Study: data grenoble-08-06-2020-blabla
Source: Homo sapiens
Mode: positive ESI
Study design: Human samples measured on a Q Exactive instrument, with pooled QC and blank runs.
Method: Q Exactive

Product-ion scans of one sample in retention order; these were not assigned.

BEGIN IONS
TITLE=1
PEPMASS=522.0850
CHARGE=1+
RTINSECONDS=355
58.0668 3
72.0826 62
92.0276 2
187.0782 2
246.9284 68
272.9441 2
522.0848 100
END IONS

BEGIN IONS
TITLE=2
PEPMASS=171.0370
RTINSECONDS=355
55.0558 11
69.0715 3
72.0462 61
78.9989 16
83.0873 18
84.0462 4
88.9546 3
89.0728 75
89.9416 3
93.0383 3
97.0095 86
102.0149 4
103.0562 2
107.9520 3
120.0255 47
125.0980 2
125.9629 5
130.0099 46
130.0671 26
130.9684 3
143.0418 3
146.9641 2
148.0206 100
148.9791 18
153.0935 2
171.0368 8
END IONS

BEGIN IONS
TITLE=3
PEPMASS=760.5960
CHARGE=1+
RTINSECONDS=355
60.0825 8
71.0748 4
86.0983 38
98.9861 3
104.1089 3
120.0828 2
125.0019 24
184.0761 100
760.5944 57
END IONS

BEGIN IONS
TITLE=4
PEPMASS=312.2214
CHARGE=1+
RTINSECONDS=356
60.0825 12
67.0561 4
81.0717 6
85.0303 100
109.1032 7
130.0672 25
144.1048 3
253.1466 2
289.0311 3
312.2214 70
END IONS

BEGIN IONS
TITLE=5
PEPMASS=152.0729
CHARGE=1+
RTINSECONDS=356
88.0061 8
92.0512 2
97.0115 7
110.0620 88
111.0221 5
111.0459 4
134.0619 3
152.0729 100
END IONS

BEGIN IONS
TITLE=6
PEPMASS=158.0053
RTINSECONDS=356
55.9361 3
70.0669 2
78.9988 12
84.0463 2
97.0095 44
106.9939 26
112.0776 4
112.1140 7
120.0256 5
125.0045 100
130.0098 3
130.0670 4
148.0206 12
END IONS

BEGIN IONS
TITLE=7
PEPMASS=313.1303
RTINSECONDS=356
57.0715 5
60.0824 5
67.0559 2
69.0715 3
71.0872 2
81.0716 5
85.0303 35
86.0337 12
109.1030 2
123.1188 2
125.8935 2
130.0675 12
131.0705 10
195.0652 3
201.8562 2
209.0822 4
227.0928 9
229.0303 2
290.0345 2
313.1302 100
END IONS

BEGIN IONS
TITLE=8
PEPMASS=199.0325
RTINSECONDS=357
55.9360 4
74.0982 26
78.9988 8
97.0095 25
100.0777 8
106.9939 34
120.0256 2
125.0046 100
128.9525 6
130.0099 5
135.9471 2
146.9635 6
148.0208 10
153.9581 2
158.0052 43
158.9637 2
176.0160 39
END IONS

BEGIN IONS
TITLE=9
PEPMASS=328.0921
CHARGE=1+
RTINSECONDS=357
72.0826 33
90.0932 9
95.0874 4
103.8577 5
130.0671 100
132.0827 10
152.0728 14
210.0732 6
218.0418 35
220.0573 40
236.0532 20
238.0683 29
264.0488 41
282.0589 85
283.2676 10
287.0649 55
305.0754 94
END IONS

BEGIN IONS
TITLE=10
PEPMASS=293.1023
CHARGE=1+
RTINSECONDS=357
56.0511 5
60.0460 5
74.0618 9
86.0618 15
88.0411 9
102.0570 6
114.0572 14
132.0675 69
160.0628 100
247.0964 3
293.1025 41
END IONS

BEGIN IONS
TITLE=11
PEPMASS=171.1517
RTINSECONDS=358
55.0559 14
60.9882 4
68.9536 2
69.0715 3
71.9310 3
72.0462 62
78.9989 15
83.0873 19
84.0461 5
88.9545 3
89.0728 72
89.9416 7
93.0717 2
97.0095 80
102.0149 4
106.9939 2
107.0875 3
107.9523 7
116.0596 4
120.0256 41
125.0977 2
125.9627 6
127.9915 2
128.9532 2
130.0099 35
130.0518 4
130.0670 17
130.9683 9
143.0419 3
147.9649 3
148.0206 89
148.9792 27
153.0937 3
171.1517 100
END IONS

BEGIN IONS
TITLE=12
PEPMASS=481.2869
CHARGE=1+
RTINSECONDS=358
55.0558 5
68.0346 6
76.0409 7
81.0715 6
95.0872 12
105.0716 5
107.0875 6
109.1032 6
119.0871 6
143.0874 6
145.1028 11
157.1034 8
159.1189 10
169.1029 6
171.1183 8
173.1344 10
183.1193 8
187.1495 7
197.1354 6
227.1457 7
241.1618 6
309.1875 5
315.2356 8
357.2463 5
369.2091 6
375.2578 20
385.2411 8
387.2212 11
403.2556 7
405.2295 6
427.2535 6
428.2809 7
445.2644 24
446.2930 12
463.2751 10
481.2846 100
END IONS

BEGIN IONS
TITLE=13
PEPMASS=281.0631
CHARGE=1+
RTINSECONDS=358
57.0716 2
58.9968 8
69.0717 4
81.0716 3
86.9919 6
95.0872 3
97.1031 2
104.0515 2
105.0017 2
130.0666 2
131.0622 2
159.0575 21
162.0398 2
177.0681 19
189.0509 2
194.0299 16
217.0464 6
219.0627 3
234.9564 2
235.0570 11
257.9709 2
263.0522 100
281.0630 83
END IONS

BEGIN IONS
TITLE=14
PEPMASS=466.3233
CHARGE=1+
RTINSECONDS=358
69.0716 6
76.0412 38
81.0719 7
93.0715 11
95.0877 15
96.9546 10
105.0718 9
107.0874 15
119.0875 11
121.1036 8
133.1033 17
143.0874 8
145.1029 14
147.1189 11
157.1036 10
158.0832 8
159.1190 16
171.1188 10
173.1343 11
183.1190 7
185.1345 8
197.1360 7
199.1507 8
209.1352 31
211.1521 14
213.1670 9
227.1464 14
227.1826 8
237.1656 7
299.1413 11
319.2463 22
337.2577 28
412.2901 100
430.3010 76
448.3119 61
466.3225 60
END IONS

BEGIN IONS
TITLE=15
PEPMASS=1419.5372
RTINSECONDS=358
55.0557 6
56.0511 24
69.0079 5
70.0669 88
72.0825 23
83.0623 11
84.0464 29
84.0826 100
86.0983 39
91.0563 7
93.0467 6
102.0565 7
110.0734 41
112.0885 5
120.0826 45
129.1042 33
136.0775 16
141.1051 7
181.1493 5
219.9580 6
364.7310 6
391.0753 5
1018.7024 6
1072.2480 8
1267.4702 11
1267.7260 7
1302.5403 12
1414.7511 16
1415.9196 13
1416.1981 25
1416.7295 15
1417.0712 20
1417.4287 17
END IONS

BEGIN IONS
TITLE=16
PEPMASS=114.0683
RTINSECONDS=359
58.0669 1
68.0512 9
69.0715 1
70.0668 2
72.0463 2
72.0825 1
72.9390 3
73.0483 1
80.0784 1
82.1179 1
83.0872 1
86.0618 2
86.0731 11
86.0985 1
90.9493 1
91.0031 4
96.0461 1
96.0828 1
99.0462 1
104.0839 3
114.0682 100
END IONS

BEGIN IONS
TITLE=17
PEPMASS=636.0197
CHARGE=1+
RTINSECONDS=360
58.0668 19
72.0826 62
131.0511 2
159.0464 5
201.0942 2
358.8474 2
618.0086 3
636.0195 100
END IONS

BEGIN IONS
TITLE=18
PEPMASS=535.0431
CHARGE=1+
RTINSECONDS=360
68.0512 5
68.9137 1
73.0125 2
101.0073 2
110.0974 1
134.9213 1
141.0212 1
142.0704 4
144.0865 3
167.9769 3
173.9709 1
183.9543 13
185.9876 2
188.0768 21
200.9560 2
201.9650 16
224.9811 2
233.0048 1
236.9791 1
259.9733 2
272.9820 1
275.0289 1
277.9860 2
278.9919 3
293.9626 6
294.9454 2
300.9766 2
301.9836 7
302.9927 51
319.9959 2
344.0208 2
348.9814 16
501.4792 1
535.0428 100
END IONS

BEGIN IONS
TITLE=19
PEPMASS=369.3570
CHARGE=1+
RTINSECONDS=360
55.0560 5
57.0716 7
67.0560 9
69.0716 7
71.0873 5
79.0560 4
81.0717 19
83.0874 9
85.1029 2
91.0561 4
93.0717 8
95.0874 20
97.1031 4
105.0720 8
107.0875 7
109.1031 19
111.1189 3
119.0876 7
121.1033 7
123.1190 6
133.1032 6
135.1189 12
137.1344 2
145.1031 2
147.1190 23
149.1346 8
159.1190 2
161.1348 15
175.1506 7
179.1811 2
203.1833 3
215.1832 3
243.2138 3
259.2455 2
273.2607 2
369.3568 100
END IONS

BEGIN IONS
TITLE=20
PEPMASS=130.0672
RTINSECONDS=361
56.0510 3
60.9880 2
70.0667 2
78.9989 8
84.0462 31
84.0826 56
85.0087 3
85.0667 2
97.0095 80
103.0561 3
112.0778 2
120.0256 26
125.0041 2
130.0672 100
END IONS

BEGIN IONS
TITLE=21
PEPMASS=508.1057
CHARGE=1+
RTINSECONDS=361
58.0669 3
72.0826 45
131.0511 1
171.0829 1
175.0415 1
221.0629 1
222.0704 4
246.9286 25
249.0585 2
250.0661 34
263.0736 1
376.9746 2
419.0205 8
437.0288 1
508.1056 100
END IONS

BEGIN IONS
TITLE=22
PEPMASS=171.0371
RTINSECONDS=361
55.0559 16
69.0717 4
72.0462 84
78.9989 11
83.0874 22
89.0729 100
89.9418 2
93.0715 2
97.0096 57
102.0152 2
120.0257 28
125.9629 3
130.0099 26
130.9686 4
135.1188 3
148.0207 65
148.9794 13
153.1298 2
171.0372 7
END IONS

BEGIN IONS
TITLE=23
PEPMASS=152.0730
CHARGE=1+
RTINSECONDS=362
88.0062 10
92.0513 2
97.0115 8
110.0621 94
111.0223 6
111.0460 4
115.9663 2
134.0621 3
152.0730 100
END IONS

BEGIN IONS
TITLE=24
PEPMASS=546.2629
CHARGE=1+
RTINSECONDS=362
81.0718 2
95.0873 3
123.0827 2
123.1189 2
151.0776 9
153.0571 5
154.0647 9
169.0886 7
182.0602 7
197.0839 100
237.1157 3
335.1902 38
353.2010 18
546.2620 6
END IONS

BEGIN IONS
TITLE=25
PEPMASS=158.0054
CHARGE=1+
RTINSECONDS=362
55.9361 3
78.9989 10
97.0096 42
106.9939 25
112.0777 2
112.1141 5
120.0258 4
125.0046 100
130.0101 5
130.0673 2
148.0207 13
158.0053 2
END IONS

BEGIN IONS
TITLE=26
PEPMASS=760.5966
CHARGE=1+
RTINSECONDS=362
60.0825 8
71.0747 4
86.0983 37
98.9861 3
104.1089 3
125.0019 22
184.0761 100
760.5941 53
END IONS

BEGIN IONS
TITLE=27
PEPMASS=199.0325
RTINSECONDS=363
55.9361 4
74.0982 22
78.9988 8
97.0096 25
100.0776 6
106.9939 38
120.0252 2
125.0046 100
128.9528 5
130.0101 4
135.9474 2
146.9635 7
148.0207 10
153.9585 2
158.0053 41
158.9639 3
176.0161 36
176.9743 2
199.0325 3
END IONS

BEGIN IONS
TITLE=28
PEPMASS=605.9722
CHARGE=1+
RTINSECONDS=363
85.0303 8
119.0148 2
131.0512 19
165.0725 2
171.0828 4
173.0989 6
193.0680 6
217.9255 13
221.0630 48
232.9119 3
248.0504 2
249.0582 89
260.9077 3
291.0972 2
372.8271 85
374.9562 7
375.9645 27
388.9725 2
415.8696 6
433.8804 2
544.9185 15
562.9294 41
587.9598 6
605.9720 100
END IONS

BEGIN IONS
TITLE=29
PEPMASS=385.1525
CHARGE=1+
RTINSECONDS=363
59.0507 1
67.0558 1
81.0717 1
93.0718 1
95.0872 1
97.0666 2
109.0277 1
109.0669 2
127.0388 1
128.9607 1
195.0658 10
213.0767 11
281.1039 8
287.8841 1
299.1149 9
355.2648 1
367.3392 1
367.6625 1
385.1523 100
END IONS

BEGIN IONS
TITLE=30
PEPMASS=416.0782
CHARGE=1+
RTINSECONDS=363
72.9912 2
78.0356 24
80.0512 2
96.0462 6
108.0464 5
123.0337 2
124.0411 6
125.0490 7
126.0571 3
135.0578 4
140.0368 3
140.0726 3
149.8764 2
152.0726 2
153.0450 2
168.0680 77
185.0548 69
187.0300 2
232.0310 29
416.0779 100
END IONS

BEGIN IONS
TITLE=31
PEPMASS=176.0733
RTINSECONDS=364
75.0281 4
78.9988 2
97.0095 8
106.9939 8
125.0045 26
130.0672 100
138.0362 2
148.0206 6
158.0051 5
166.0315 6
176.0731 12
END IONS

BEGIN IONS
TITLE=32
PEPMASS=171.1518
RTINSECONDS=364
55.0559 11
60.9881 2
68.9538 3
69.0716 2
71.9311 2
72.0462 60
78.9989 13
83.0875 16
84.0462 2
89.0728 71
89.9417 6
97.0095 79
97.1032 2
102.0151 3
107.9521 5
111.0824 2
120.0257 43
125.0044 2
125.9627 6
128.9535 2
129.9544 3
130.0099 36
130.0517 3
130.9684 9
143.0416 3
146.9639 2
147.9659 2
148.0207 86
148.9792 29
171.1517 100
END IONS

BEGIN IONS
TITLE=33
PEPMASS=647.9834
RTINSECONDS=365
54.0130 3
58.0666 6
60.0402 3
72.0826 64
81.0716 3
82.0668 10
86.0981 4
262.2566 8
263.2592 4
264.2729 22
272.9437 4
282.2840 3
346.1790 3
372.8269 30
471.2979 3
630.6234 4
644.1597 3
647.9827 100
END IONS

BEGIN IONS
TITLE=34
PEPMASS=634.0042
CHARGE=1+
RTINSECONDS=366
57.0352 4
58.0668 16
72.0826 57
634.0036 100
END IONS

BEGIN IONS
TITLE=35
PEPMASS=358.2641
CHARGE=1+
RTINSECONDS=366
55.0558 2
57.0350 1
60.0825 11
67.0560 8
69.0716 5
81.0717 23
83.0872 2
85.0303 56
95.0874 27
137.1347 14
144.1034 4
145.0518 2
155.1452 8
161.1347 1
358.2638 100
END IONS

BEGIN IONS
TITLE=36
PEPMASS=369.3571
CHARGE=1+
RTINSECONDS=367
55.0558 5
57.0716 5
67.0559 9
69.0717 9
71.0873 6
79.0559 4
81.0717 17
83.0874 9
91.0560 4
93.0718 8
95.0874 21
97.1028 4
105.0718 9
107.0873 7
109.1031 18
111.1189 3
119.0876 8
121.1033 8
123.1190 6
133.1031 7
135.1187 12
137.1347 3
145.1031 2
147.1190 21
149.1346 5
161.1348 17
163.1505 2
175.1505 6
186.0248 3
189.1664 3
203.1820 2
215.1826 3
229.1989 3
257.2299 2
259.2463 2
369.3566 100
END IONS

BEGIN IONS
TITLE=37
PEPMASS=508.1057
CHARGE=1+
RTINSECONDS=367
58.0667 4
72.0826 48
171.0833 1
175.0417 1
205.0673 2
221.0623 2
222.0710 3
246.9284 18
249.0579 4
250.0399 1
250.0660 30
376.9721 3
419.0195 7
437.0312 3
508.1053 100
END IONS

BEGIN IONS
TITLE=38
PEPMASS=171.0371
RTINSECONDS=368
55.0559 11
60.9881 2
68.9538 3
69.0715 4
72.0462 60
78.9989 15
79.0559 3
83.0873 19
84.0462 2
88.9543 4
89.0728 67
89.9416 5
97.0095 90
102.0152 4
107.0874 4
107.9524 4
120.0256 43
125.0047 2
125.9630 4
130.0099 43
130.0517 2
130.9685 7
143.0416 3
146.9633 3
147.9653 3
148.0206 100
148.9793 19
153.0932 2
171.0368 7
END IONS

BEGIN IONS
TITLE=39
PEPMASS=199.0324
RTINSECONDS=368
55.9361 4
74.0982 23
78.9988 8
97.0095 24
100.0776 7
106.9939 39
125.0045 100
128.9528 7
130.0100 5
135.9473 2
146.9635 7
148.0207 10
153.9579 3
158.0052 42
158.9638 3
176.0161 39
176.9745 3
END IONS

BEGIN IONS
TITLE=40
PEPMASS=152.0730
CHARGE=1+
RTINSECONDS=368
88.0061 12
92.0512 2
97.0115 11
110.0620 94
111.0222 10
111.0460 3
134.0620 3
152.0729 100
END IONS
